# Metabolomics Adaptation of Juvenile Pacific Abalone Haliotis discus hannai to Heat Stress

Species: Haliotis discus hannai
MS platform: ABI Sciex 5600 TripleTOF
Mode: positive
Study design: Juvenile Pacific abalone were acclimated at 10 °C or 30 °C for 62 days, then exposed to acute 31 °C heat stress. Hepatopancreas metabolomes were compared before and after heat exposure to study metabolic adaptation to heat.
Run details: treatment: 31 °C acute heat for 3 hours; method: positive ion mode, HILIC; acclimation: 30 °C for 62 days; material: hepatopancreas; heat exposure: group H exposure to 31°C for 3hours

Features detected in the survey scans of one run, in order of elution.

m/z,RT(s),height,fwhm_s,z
769.350,458,3.8e3,4,2
975.131,458,3.3e3,4,2
282.130,458,2.7e3,14,-
449.075,458,2.6e3,5,-
975.383,459,4.8e3,4,2
849.244,459,3.7e3,8,1
482.111,459,2.8e3,3,-
289.149,460,4.2e3,7,1
498.106,460,4.2e3,4,-
257.148,461,7.0e3,17,-
138.054,461,6.8e3,5,-
516.115,461,6.6e3,3,-
527.228,461,4.5e3,3,-
235.164,461,4.4e3,4,-
132.100,461,4.2e3,5,-
844.290,462,3.9e3,8,1
926.331,462,3.1e3,3,1
481.165,463,1.2e4,4,1
893.354,463,4.4e3,3,2
730.236,463,3.4e3,7,1
206.054,464,9.1e3,10,-
940.393,464,5.2e3,3,2
124.998,464,3.8e3,10,-
392.742,465,2.5e3,4,-
262.049,465,1.6e4,13,1
353.206,465,1.0e4,6,1
688.053,465,5.6e3,3,-
834.111,465,4.3e3,3,-
504.279,465,3.8e3,12,1
488.198,466,6.6e3,4,1
706.310,466,4.2e3,3,2
855.378,466,3.1e3,4,2
533.227,467,7.0e3,3,1
219.169,468,1.2e4,8,1
770.342,469,3.2e3,3,2
279.634,470,3.3e3,3,-
906.303,470,3.0e3,3,-
639.658,470,2.7e4,3,3
512.222,470,9.1e3,4,2
958.982,470,7.8e3,3,2
685.306,470,5.5e3,3,2
513.168,470,3.8e3,3,-
636.105,471,1.5e4,3,1
528.117,471,5.4e3,4,-
589.257,471,4.3e3,3,-
711.356,471,3.5e3,3,3
653.131,471,3.4e3,3,-
634.091,471,3.0e3,3,-
651.116,471,2.8e3,3,-
346.142,473,2.3e4,3,2
838.392,473,1.3e4,3,-
337.138,473,8.0e3,4,-
286.614,473,6.2e3,4,-
551.083,473,5.8e3,4,-
641.780,473,5.5e3,3,-
429.161,473,2.7e3,4,-
582.249,474,8.6e3,3,-
598.764,474,7.2e3,5,-
713.258,474,4.7e3,6,1
556.135,474,3.8e3,3,-
1163.493,474,2.7e3,3,-
613.157,475,2.7e4,3,1
613.266,475,4.8e3,3,-
1047.381,475,4.1e3,4,1
635.137,475,3.0e3,3,-
684.254,476,2.7e4,3,1
667.228,476,1.4e4,3,1
591.255,476,7.6e3,5,2
680.259,476,3.5e3,3,-
168.077,476,3.4e3,17,-
705.182,476,3.3e3,3,1
598.265,476,1.0e4,5,-
597.255,476,5.0e3,3,-
577.749,476,4.9e3,3,2
583.249,476,3.0e3,5,-
664.020,476,2.9e3,3,3
606.260,477,1.5e4,3,2
296.197,477,3.0e3,4,-
599.259,479,3.8e3,8,-
564.137,479,3.1e3,5,1
124.085,481,2.1e4,5,1
573.737,481,5.6e3,3,1
294.177,481,2.9e3,154,-
1124.483,481,2.6e3,4,-
130.097,482,2.6e4,7,1
158.091,482,2.5e4,8,-
281.146,482,2.5e4,90,-
116.070,482,2.2e4,8,1
70.065,482,2.1e4,9,-
112.085,482,8.2e3,6,-
157.107,482,6.7e3,7,-
98.070,482,4.3e3,5,-
349.228,482,3.3e3,3,-
197.100,482,3.1e3,4,-
110.070,482,2.8e3,8,-
692.148,482,2.8e3,3,-
555.736,483,2.1e4,3,2
127.096,483,1.5e4,6,-
271.211,483,3.4e3,5,-
363.269,483,3.0e3,3,-
381.194,483,4.1e3,5,-
692.695,483,3.2e3,3,3
1122.430,483,2.7e3,3,1
189.158,484,7.7e3,6,1
722.159,485,6.3e3,3,1
274.186,485,2.6e3,3,-
622.649,486,8.7e3,3,3
409.702,486,9.2e3,3,-
1169.847,486,3.1e3,3,1
1170.039,486,2.9e3,4,-
580.297,486,2.8e3,3,-
1170.245,486,2.7e3,4,1
1169.645,486,2.6e3,3,1
288.227,486,2.6e3,5,-
1173.245,487,2.7e3,4,1
1167.438,487,2.7e3,3,-
654.999,488,1.3e4,4,3
1170.445,488,3.0e3,5,1
887.306,488,2.8e3,3,-
846.306,488,1.9e4,4,1
851.261,488,1.1e4,4,1
416.712,489,1.0e4,4,2
607.642,489,3.3e3,4,3
261.179,490,5.8e3,5,-
267.130,490,4.9e3,146,-
147.112,491,1.4e4,5,1
806.363,491,2.7e3,5,1
684.109,492,1.2e4,3,2
547.489,492,8.8e3,3,-
84.080,492,8.6e3,10,-
683.860,492,8.0e3,4,2
547.289,492,6.7e3,4,-
547.689,492,6.3e3,4,-
659.100,492,3.0e3,2,-
559.226,492,2.9e3,3,2
676.846,492,2.9e3,3,-
527.281,492,2.7e3,3,-
658.848,492,2.7e3,2,-
911.480,492,2.6e3,3,3
130.086,495,2.7e4,10,1
687.616,495,3.8e3,4,2
550.295,495,3.6e3,4,-
550.494,495,3.4e3,4,-
550.091,495,3.1e3,3,-
144.137,495,2.9e3,7,-
687.366,495,2.8e3,4,2
161.127,495,2.6e3,6,-
1008.359,496,5.7e3,6,1
1013.312,496,4.0e3,5,1
234.662,496,3.7e3,5,2
126.090,496,2.8e3,8,-
555.347,497,7.2e3,5,1
282.149,497,3.9e3,76,-
588.908,497,3.7e3,4,3
250.155,498,3.1e3,18,-
274.186,499,2.9e3,13,-
1170.409,503,4.2e3,3,1
1175.365,503,3.1e3,3,1
224.126,503,2.5e3,114,-
246.180,504,1.4e4,6,1
232.165,505,9.2e3,7,1
161.127,506,2.7e3,9,-
98.974,509,5.5e3,139,-
216.158,510,6.0e3,8,-
394.229,510,4.9e3,100,-
572.238,510,3.9e3,6,1
246.132,511,4.2e3,13,-
185.127,512,5.2e3,7,2
151.625,514,2.8e3,8,-
355.231,515,3.0e3,12,-
143.054,515,3.0e3,126,-
359.235,515,2.9e3,6,-
298.185,516,1.0e4,16,-
393.245,516,7.8e3,97,-
220.646,517,6.5e3,7,2
224.174,517,4.5e3,6,-
475.323,520,1.4e4,90,-
367.232,521,3.8e3,16,1
124.085,527,1.1e4,2,-
124.085,536,1.4e4,10,-
110.059,538,4.0e3,84,-
330.245,538,2.6e3,115,-
373.250,541,4.5e3,3,-
246.132,544,3.9e3,3,-
359.216,546,2.6e3,9,1
124.085,548,1.3e4,2,1
330.245,552,3.2e3,30,-
98.070,552,3.0e3,6,-
152.046,552,2.8e3,77,-
373.250,553,5.4e3,6,-
124.085,555,1.4e4,6,-
146.080,555,3.4e3,69,-
82.064,555,4.2e3,78,-
246.132,555,4.5e3,22,-
344.217,555,3.6e3,87,-
101.078,555,2.9e3,80,-
329.242,557,1.3e4,95,-
260.167,557,2.2e4,68,1
202.142,559,3.9e3,74,-
373.232,561,6.1e3,15,-
372.248,561,2.2e4,190,-
168.062,561,5.4e3,47,-
345.237,561,2.8e3,197,-
242.138,562,1.7e4,198,-
315.226,562,4.5e3,76,-
476.326,562,4.1e3,86,1
354.237,562,2.7e3,29,-
114.090,564,1.4e4,198,-
358.232,564,1.1e4,92,-
142.085,564,3.6e3,75,-
252.143,564,3.2e3,91,-
304.221,565,4.0e3,81,-
359.235,566,2.5e3,7,-
373.250,567,5.9e3,7,-
224.126,568,3.2e3,51,-
246.133,569,3.7e3,2,-
244.200,569,4.4e3,74,-
273.179,569,4.4e3,95,-
387.258,569,4.3e3,87,-
282.149,570,2.7e3,9,-
212.127,570,4.6e3,98,-
385.243,571,2.6e3,71,-
214.143,571,8.0e3,81,-
285.252,571,6.0e3,7,-
441.341,571,3.8e3,75,-
272.195,572,1.5e4,80,-
209.163,572,1.2e4,75,-
237.156,572,9.1e3,147,-
229.154,572,8.2e3,97,1
253.151,572,4.1e3,135,-
188.127,572,3.4e3,69,-
310.211,572,2.8e3,88,-
170.153,572,1.7e4,26,1
243.169,572,1.1e4,78,-
184.132,572,7.4e3,68,-
328.258,572,4.6e3,69,-
314.242,572,3.6e3,31,-
226.142,572,3.4e3,51,-
225.158,572,3.3e3,79,-
340.258,572,3.0e3,69,-
469.335,572,2.8e3,78,-
324.226,573,2.7e3,87,-
498.399,574,4.6e3,69,1
201.158,574,3.8e3,45,-
167.078,574,2.6e4,56,-
232.172,574,3.7e3,67,-
249.156,576,8.9e3,101,-
98.070,576,3.7e3,16,-
708.508,578,5.6e3,6,1
663.449,578,3.2e3,7,1
256.298,580,9.2e3,17,1
372.267,580,3.6e3,9,-
172.114,600,6.2e3,22,-
81.044,604,2.7e3,5,-
98.070,628,2.8e3,5,-
511.470,635,2.8e3,1,-
511.469,696,4.1e3,1,-
